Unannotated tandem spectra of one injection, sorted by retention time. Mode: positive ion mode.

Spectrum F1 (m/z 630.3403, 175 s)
147.085:16 155.090:14 186.132:12 215.148:14 240.143:8 243.143:10 244.139:100 245.141:16 284.134:28 387.215:8 391.209:11 415.231:62 416.234:11 630.340:31

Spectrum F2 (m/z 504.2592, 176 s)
70.074:40 84.052:45 86.104:100 104.061:59 110.079:76 129.110:67 188.083:59 197.136:56 201.132:52 215.148:55 233.105:95 243.144:42 244.139:55 261.100:40

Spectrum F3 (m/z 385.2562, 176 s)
70.074:19 86.105:9 127.095:41 143.126:4 155.090:41 169.142:7 215.148:100 216.151:10 255.144:4 272.171:24

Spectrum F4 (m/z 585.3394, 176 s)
86.105:12 131.126:19 197.137:12 199.117:30 226.128:32 227.112:49 229.127:21 242.160:17 247.138:11 339.214:11 344.193:100 345.196:20 486.270:22 585.340:20

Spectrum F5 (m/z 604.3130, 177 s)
136.084:48 169.142:49 197.137:55 227.112:75 233.138:64 261.133:100 262.136:18 326.182:88 360.203:44 441.247:33 461.253:18 489.248:86 490.251:25 604.314:76

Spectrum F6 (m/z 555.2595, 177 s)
70.074:8 120.089:17 136.084:26 244.139:13 245.123:100 246.126:13 283.154:13

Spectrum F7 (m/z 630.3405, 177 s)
70.074:7 147.085:8 155.090:21 186.133:20 187.080:7 215.148:11 243.144:16 244.139:50 245.140:8 284.134:44 302.145:8 415.231:100 416.234:19 630.340:13

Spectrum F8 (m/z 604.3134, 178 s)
116.079:18 136.084:53 169.142:54 197.137:59 227.112:78 233.138:67 261.133:100 326.182:90 360.203:42 441.247:32 461.253:18 489.249:81 490.251:24 604.314:70

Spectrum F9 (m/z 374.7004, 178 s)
70.074:20 84.053:11 104.061:11 120.089:15 129.110:22 130.094:19 147.121:39 167.090:91 185.101:40 217.143:32 226.165:14 233.105:19 244.175:100 245.178:13

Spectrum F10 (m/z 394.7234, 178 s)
70.074:48 84.052:51 86.105:56 102.063:40 110.079:38 112.095:27 132.110:34 197.137:31 229.164:34 241.139:100 258.166:46 269.134:37 286.161:74 371.252:76

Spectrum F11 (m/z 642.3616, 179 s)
70.074:7 115.095:12 198.133:20 226.128:77 227.130:11 258.118:6 342.178:6 355.173:37 356.174:8 357.187:12 375.199:9 455.227:15 472.254:100 473.257:27

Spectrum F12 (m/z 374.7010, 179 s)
70.074:23 104.061:12 120.089:14 129.111:18 130.095:19 147.121:41 167.090:90 185.101:42 217.143:33 226.164:13 233.105:18 244.176:100 245.139:10 245.179:13

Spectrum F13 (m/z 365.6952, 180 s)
70.073:62 84.089:37 86.105:35 110.080:52 116.078:15 120.089:40 129.111:51 130.094:19 147.121:38 167.090:100 217.144:28 226.167:17 244.174:89 245.179:15

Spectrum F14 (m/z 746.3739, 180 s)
217.143:39 226.165:13 244.175:100 245.138:10 245.178:12 259.085:10 261.100:12 284.135:8 488.301:32 489.304:8 682.374:44 683.378:18 743.421:16 746.374:83

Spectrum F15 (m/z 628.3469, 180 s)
155.090:22 186.133:20 187.080:8 214.128:6 243.144:20 244.142:8 256.139:7 261.155:6 284.135:48 285.137:8 302.146:7 318.177:7 415.232:100 416.235:25

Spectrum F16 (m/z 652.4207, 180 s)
147.085:11 169.142:15 185.174:6 197.138:11 213.169:13 244.139:100 245.142:14 310.224:16 409.294:5 440.264:15 441.267:4

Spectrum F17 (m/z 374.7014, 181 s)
70.074:26 104.061:14 120.089:16 122.068:12 129.111:20 130.095:20 147.122:43 167.091:95 185.101:45 217.143:34 226.165:13 233.106:18 244.176:100 245.179:13

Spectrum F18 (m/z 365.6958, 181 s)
70.074:26 84.089:21 86.104:10 104.060:12 110.080:23 120.090:25 129.110:30 130.095:19 147.122:34 167.091:100 217.145:31 226.165:12 244.176:68 245.178:9

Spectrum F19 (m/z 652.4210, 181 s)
147.085:11 169.143:15 185.174:7 197.138:11 213.169:13 244.139:100 245.142:14 310.224:16 409.294:5 440.264:16 441.268:4

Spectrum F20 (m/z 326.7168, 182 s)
70.074:70 72.089:31 84.053:15 86.105:45 130.058:57 147.085:84 169.143:79 183.159:14 185.174:67 197.138:18 211.154:13 213.169:36 227.113:30 244.139:100

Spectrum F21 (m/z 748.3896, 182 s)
217.143:26 226.165:10 233.105:11 244.176:100 245.138:14 245.179:14 261.101:24 358.156:13 488.302:39 489.305:12 682.376:8 730.379:8 746.375:17 748.390:86

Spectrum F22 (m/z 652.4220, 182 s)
147.085:12 169.143:16 185.174:7 197.138:11 213.170:13 244.140:100 245.142:14 310.224:16 409.295:5 440.265:15 441.268:4

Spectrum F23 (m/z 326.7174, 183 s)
70.074:67 72.090:30 84.053:10 86.105:42 130.059:55 147.085:86 169.143:77 183.158:14 185.174:64 197.139:16 211.154:12 213.170:34 227.113:29 244.140:100

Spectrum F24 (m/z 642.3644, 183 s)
70.074:7 115.095:11 198.133:20 226.129:78 227.131:10 244.140:9 258.119:6 355.174:38 356.176:8 357.189:13 375.200:9 455.229:15 472.255:100 473.258:27

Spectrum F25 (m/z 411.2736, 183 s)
70.074:16 86.105:6 112.120:13 113.079:6 141.148:14 153.111:100 154.114:9 169.143:51 181.106:27 197.138:39 215.149:78 216.151:9 298.187:47 299.190:9

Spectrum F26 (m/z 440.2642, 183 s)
70.074:33 84.089:24 86.105:36 110.079:25 129.111:100 136.085:53 147.086:44 167.092:20 169.143:32 197.139:21 226.129:41 244.140:79 292.177:20 391.244:27

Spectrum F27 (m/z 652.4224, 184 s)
147.085:12 169.143:16 185.174:7 197.138:11 213.170:14 244.140:100 245.143:14 310.224:17 409.295:5 440.265:15

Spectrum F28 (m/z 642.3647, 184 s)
70.074:10 115.095:13 198.134:22 226.129:85 227.131:12 244.140:25 245.126:12 355.174:41 356.176:9 357.189:15 375.201:9 455.229:17 472.256:100 473.258:27

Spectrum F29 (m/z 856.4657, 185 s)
186.133:8 284.136:48 285.139:7 369.226:16 397.222:48 398.225:10 496.292:25 497.295:7 610.339:12 643.349:100 644.352:36 645.355:7 709.410:9 856.466:26

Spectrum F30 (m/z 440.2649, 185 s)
70.074:37 84.090:24 86.106:25 129.111:91 130.059:29 136.084:60 147.085:41 148.068:22 169.142:34 226.129:35 244.140:100 245.142:22 256.178:21 391.247:40

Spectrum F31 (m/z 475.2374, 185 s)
70.074:12 104.061:4 153.075:5 171.086:31 183.159:5 219.090:23 229.165:100 230.168:15

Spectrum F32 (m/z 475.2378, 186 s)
70.074:13 153.075:5 171.086:32 183.159:6 219.090:21 229.165:100 230.168:15

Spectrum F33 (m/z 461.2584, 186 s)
70.074:15 101.080:5 157.107:44 158.109:4 183.159:6 205.111:25 229.165:100 230.168:15

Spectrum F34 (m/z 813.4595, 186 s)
183.159:21 211.154:29 217.129:43 294.193:19 312.204:88 313.207:15 318.178:44 383.206:16 496.293:16 528.320:100 529.323:29 597.343:59 598.346:21 813.461:34

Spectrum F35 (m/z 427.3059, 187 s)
70.074:13 86.105:8 169.143:5 185.175:15 215.149:100 216.152:13

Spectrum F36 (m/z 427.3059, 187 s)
70.074:14 72.090:5 86.105:10 169.143:4 185.175:14 215.149:100 216.152:13

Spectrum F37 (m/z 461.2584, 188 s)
70.074:15 101.080:6 104.062:5 110.080:8 157.107:42 158.109:5 183.159:7 205.111:23 223.165:8 229.165:100 230.168:15 251.162:5

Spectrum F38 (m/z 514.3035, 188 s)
70.074:9 159.086:13 183.159:4 187.081:12 229.165:100 230.168:14

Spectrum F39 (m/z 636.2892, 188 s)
185.102:15 196.071:40 213.098:15 215.150:13 217.144:100 218.147:15 245.140:66 259.086:24 263.151:21 277.097:55 314.183:21 341.195:13 360.206:46 521.224:14

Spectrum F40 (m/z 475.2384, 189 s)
70.074:15 104.062:4 153.075:5 159.068:4 171.086:34 183.159:6 219.090:22 229.166:100 230.168:15

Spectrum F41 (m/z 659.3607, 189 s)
70.074:5 217.144:21 245.125:100 246.129:13 268.177:11 387.253:4 392.196:7 415.249:4 489.251:19 490.255:6

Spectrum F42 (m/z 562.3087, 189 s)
70.074:6 104.062:12 130.095:6 175.117:10 185.102:20 203.113:13 229.166:100 230.169:14 316.145:5 360.208:8

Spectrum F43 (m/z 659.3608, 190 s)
70.074:5 171.123:4 217.144:22 245.125:100 246.128:13 268.177:10 392.196:7 489.252:18 490.255:6

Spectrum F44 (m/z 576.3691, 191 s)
110.080:37 116.080:16 178.144:18 183.159:61 211.155:73 212.158:10 223.166:100 224.169:14 229.166:15 251.162:82 252.165:14 326.221:41 461.304:15 576.370:23

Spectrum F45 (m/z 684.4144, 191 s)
86.105:8 185.175:4 213.098:7 215.150:15 230.125:100 231.127:12 243.145:85 244.148:11 329.195:8 356.232:49 357.235:11 427.307:6 455.303:13

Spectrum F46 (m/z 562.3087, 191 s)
70.074:6 104.062:12 130.095:6 175.117:12 185.102:21 203.113:14 229.166:100 230.169:14 316.145:5 360.209:8

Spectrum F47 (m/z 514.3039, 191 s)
70.074:9 159.086:14 183.159:4 187.081:13 229.166:100 230.169:15

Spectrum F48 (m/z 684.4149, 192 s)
86.105:9 185.175:5 213.098:7 215.150:17 230.125:100 231.128:12 243.145:90 244.148:12 329.195:8 356.232:49 357.235:11 427.307:6 455.303:12 684.416:4

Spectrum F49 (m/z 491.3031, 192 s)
70.074:11 136.085:42 137.088:4 229.166:100 230.169:15 235.155:15 263.151:5

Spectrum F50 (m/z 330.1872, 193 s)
70.074:100 72.090:32 84.053:11 120.090:61 130.059:14 141.112:33 143.128:40 148.071:14 169.107:26 171.123:36 217.145:84 227.113:12 245.126:66 268.178:11

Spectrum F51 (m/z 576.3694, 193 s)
110.080:41 116.080:14 178.144:17 183.159:61 211.155:73 212.158:10 223.166:100 224.169:15 229.166:27 251.162:81 252.165:13 326.221:41 461.304:14 576.370:22

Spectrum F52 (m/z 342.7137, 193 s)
70.074:22 72.089:10 86.105:68 102.064:12 110.078:8 133.070:9 185.175:11 197.139:7 213.098:25 215.150:100 216.153:11 230.125:18 243.146:77 244.147:10

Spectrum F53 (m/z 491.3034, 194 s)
70.074:15 136.085:48 137.088:5 229.166:100 230.169:15 235.155:16 263.151:5

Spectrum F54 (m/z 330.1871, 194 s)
70.074:100 72.090:27 84.053:14 120.090:61 130.059:12 141.112:30 143.127:43 148.069:13 169.107:20 171.122:31 217.144:63 218.148:12 227.114:10 245.126:51

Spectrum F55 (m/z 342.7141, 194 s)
70.074:35 72.090:8 86.105:66 102.064:14 110.081:31 183.159:15 185.176:9 197.139:9 213.098:18 215.150:100 216.153:10 230.126:13 243.146:77 244.147:9

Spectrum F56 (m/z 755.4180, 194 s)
86.105:7 184.118:12 212.114:74 213.117:8 229.166:100 230.169:13 244.141:32 316.164:11 343.211:11 413.218:8 440.266:99 441.270:26 527.264:13 755.418:14

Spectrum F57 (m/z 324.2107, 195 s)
70.074:29 86.105:18 110.080:64 116.079:48 136.095:19 147.087:11 166.070:36 181.118:42 192.087:43 209.114:100 210.118:10 233.151:14 261.146:14 322.200:26

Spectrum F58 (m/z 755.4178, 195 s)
86.105:8 184.118:13 212.114:71 213.116:8 229.166:100 230.169:13 244.141:20 316.164:10 343.211:10 413.219:8 440.267:89 441.270:22 527.265:12 755.419:14

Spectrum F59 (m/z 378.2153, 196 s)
70.074:96 86.105:75 125.080:32 130.074:28 157.070:62 167.091:100 173.139:37 175.081:36 184.118:52 201.133:29 203.078:36 212.115:75 229.166:87 309.159:34

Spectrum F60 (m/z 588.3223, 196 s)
70.074:16 166.096:31 169.144:90 181.107:18 197.139:75 198.142:10 209.103:24 263.151:100 264.155:18 326.185:63 327.187:12 374.185:11 392.197:11 588.323:23

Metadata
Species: Staphylococcus aureus
Acquired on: maXis
Preparation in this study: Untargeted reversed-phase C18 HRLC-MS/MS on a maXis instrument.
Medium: RPMI
Method: RP-C18 untargeted LC-MS/MS, maXis
Title: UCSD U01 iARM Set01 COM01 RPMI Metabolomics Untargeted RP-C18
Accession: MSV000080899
